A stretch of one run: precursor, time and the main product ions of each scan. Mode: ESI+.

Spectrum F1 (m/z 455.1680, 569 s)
438.1471/21 437.1641/74 436.1551/10 427.2731/5 426.2591/7 419.2060/7 408.1870/19 407.1551/100 389.1910/9 388.2610/4

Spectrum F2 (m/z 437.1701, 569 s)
420.1911/32 419.1720/100 408.0560/3 407.1530/5 401.1241/4 393.1581/4 392.1461/4 391.1501/4 390.1810/23 389.1421/61 374.1400/9 373.2411/4 358.1130/3 309.0630/11

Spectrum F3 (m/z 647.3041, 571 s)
630.2341/40 629.2560/40 618.2111/17 603.2850/16 602.2681/26 576.1371/27 550.2690/15 537.2811/26 536.1631/100 494.2010/20 493.2331/56 439.2001/66 379.1940/17 209.1801/16

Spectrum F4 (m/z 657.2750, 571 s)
640.2241/21 639.2480/48 630.1741/39 629.2551/100 612.2610/18 611.3130/18 588.2141/37 561.2290/29 560.2350/96 544.1930/19 520.2231/26 518.2621/15 491.1131/18 439.1750/51

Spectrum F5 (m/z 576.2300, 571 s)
559.1280/37 558.1750/100 549.2541/12 548.1321/29 531.0850/4 530.1690/3 480.0881/12 479.1211/51 463.1891/13 461.1260/7 418.0721/8 390.2161/4 321.0970/9 228.0501/10

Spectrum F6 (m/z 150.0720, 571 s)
132.0871/65 122.1141/88 107.0871/3 106.1201/100 94.0571/5 83.0001/35 79.9871/7 67.9621/8

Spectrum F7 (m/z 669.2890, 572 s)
652.3180/17 651.2700/37 612.2740/21 587.2150/29 586.2120/100 558.2170/16 516.1661/24 515.2010/64 502.1701/17 501.1431/58 412.2601/17 402.1611/25 364.1711/35 328.1300/18

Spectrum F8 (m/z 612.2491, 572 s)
595.1761/27 594.2671/100 576.1501/15 515.2110/17 499.2150/23 497.2901/20 444.1660/12 428.1351/27 413.1441/12 412.0950/38 402.1550/19 387.1111/9 328.1530/31 307.0410/11

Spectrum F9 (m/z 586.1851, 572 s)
568.9611/4 542.1820/44 541.1501/100 473.1060/7 390.3711/4 374.1701/15 373.1711/55

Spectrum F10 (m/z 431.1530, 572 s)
414.1701/14 413.0710/35 412.1701/15 403.1660/49 402.2371/14 374.1421/74 346.0070/13 318.1490/16 300.1541/14 279.1251/20 261.1111/100 249.1531/12 243.1051/29 233.0991/49

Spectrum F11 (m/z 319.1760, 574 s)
292.1111/6 291.1571/36 263.0800/15 236.1201/8 235.0791/55 222.1051/12 209.1791/26 195.0881/14 194.1381/100 192.1341/9 181.1310/15 166.1271/12 164.0690/19 153.0991/10

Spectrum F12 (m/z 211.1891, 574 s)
194.1241/17 184.1711/7 183.2191/100 167.1021/6 166.0701/5 155.0741/14 138.1381/20 127.0851/7 86.0881/66 70.0091/56

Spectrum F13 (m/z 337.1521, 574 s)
319.2021/36 310.1211/5 309.1741/100 301.1190/4 289.1471/30 222.9980/3 221.1541/34

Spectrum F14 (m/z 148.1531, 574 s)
133.0491/76 132.0790/9 131.1311/57 121.0551/7 120.0951/54 119.0631/14 107.0860/18 106.1421/5 105.0541/6 95.0421/4 94.1311/100 91.0781/6 82.1001/4 67.0020/5

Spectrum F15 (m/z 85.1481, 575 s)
66.9941/100 56.9591/32

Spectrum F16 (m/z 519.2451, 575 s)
502.1920/19 501.1601/37 492.2130/21 491.2760/100 474.2361/10 473.2071/4 451.1671/6 450.2010/25 446.2121/10 423.2151/6 422.1730/23 420.1341/13 377.1991/12 320.1720/7

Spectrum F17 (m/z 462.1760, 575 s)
445.1901/11 444.2131/37 435.2531/25 434.2440/100 366.0930/7 365.1620/58 350.0511/4 347.0941/5 338.1831/6 337.2321/24 320.2161/5 308.0871/15 280.1040/5 279.0551/5

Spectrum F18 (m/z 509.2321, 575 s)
492.2411/28 491.2401/17 464.2251/6 438.1001/5 396.1411/18 395.1901/100 368.2761/27 355.1261/20 342.0000/4 338.1920/7 320.2170/10 280.1320/5 209.0331/5 172.0501/4

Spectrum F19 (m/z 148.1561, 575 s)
133.1101/94 131.9760/13 131.0121/100 129.1160/6 121.0361/10 120.0860/61 107.0970/26 106.0330/18 105.0751/14 94.0481/96 93.0510/5 91.0610/7 78.9810/4 66.9571/6

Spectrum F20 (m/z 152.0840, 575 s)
134.0050/8 124.9941/5 124.1131/100 122.0411/6 109.0350/4 108.0450/4 106.0330/11 96.1220/8 95.0410/7

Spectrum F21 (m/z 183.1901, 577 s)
156.1231/7 155.1450/80 139.1301/9 138.1411/100 127.1001/18 69.9881/6

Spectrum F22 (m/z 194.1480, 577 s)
191.1410/5 185.0221/14 176.1300/7 175.1111/10 167.0811/75 166.0771/100 164.8790/12 152.0711/69 150.9570/26 150.1211/12 137.9570/21 126.0981/8 86.0361/11 81.0711/13

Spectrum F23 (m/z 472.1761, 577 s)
455.1771/27 454.2001/100 445.1660/28 444.2020/89 428.1500/3 427.1830/8 388.1140/3 387.1851/17 375.1801/12 325.1180/9 290.1211/6 268.1281/11

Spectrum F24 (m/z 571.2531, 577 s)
554.2191/33 553.2521/91 552.2200/11 544.2900/33 543.2380/100 527.2471/11 526.2551/28 498.2731/13 474.2330/16 473.1521/15 472.2691/40 415.1600/12 285.1241/10 250.0921/34

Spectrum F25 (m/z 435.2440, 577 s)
418.1520/5 417.2281/19 390.1451/4 389.1940/18 336.0871/11 322.2561/8 319.1161/13 318.1171/100 290.1391/6 266.0571/19 265.1871/96 219.2061/4 205.0771/6 171.0761/28

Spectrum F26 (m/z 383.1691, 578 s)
296.1691/4 287.0960/9 286.1250/100 268.0751/12 211.1560/5 173.9081/3 173.0161/20 171.0020/7 141.9550/4 116.0421/7

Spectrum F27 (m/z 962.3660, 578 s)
944.3240/100 943.4430/9 934.4150/49 916.4580/6 849.2361/12 847.3190/5 793.0931/5 792.2690/18 791.1511/10 773.3521/6 677.3530/6 663.2781/8 567.1971/7 384.3961/5

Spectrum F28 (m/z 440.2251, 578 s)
423.1100/5 422.1920/22 421.2950/4 366.2760/3 326.0911/18 325.1080/96 287.2281/11 286.1461/100 268.1180/15 239.9790/4 171.1270/11 155.1011/5

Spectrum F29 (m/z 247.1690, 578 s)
229.1160/7 219.1161/5 202.1241/4 201.1391/33 162.0111/3 161.0651/18 145.1370/8 144.0601/100 134.1241/3

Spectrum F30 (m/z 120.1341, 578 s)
103.9760/4 103.1240/83 93.9950/6 93.0541/100

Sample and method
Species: Trichophyton erinacei
MS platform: Orbitrap Fusion
Medium: Sabouraud dextrose broth
Strain: IMI 101051
Extract: HP-20 resin, acetone eluate
Material: culture broth extract
Title: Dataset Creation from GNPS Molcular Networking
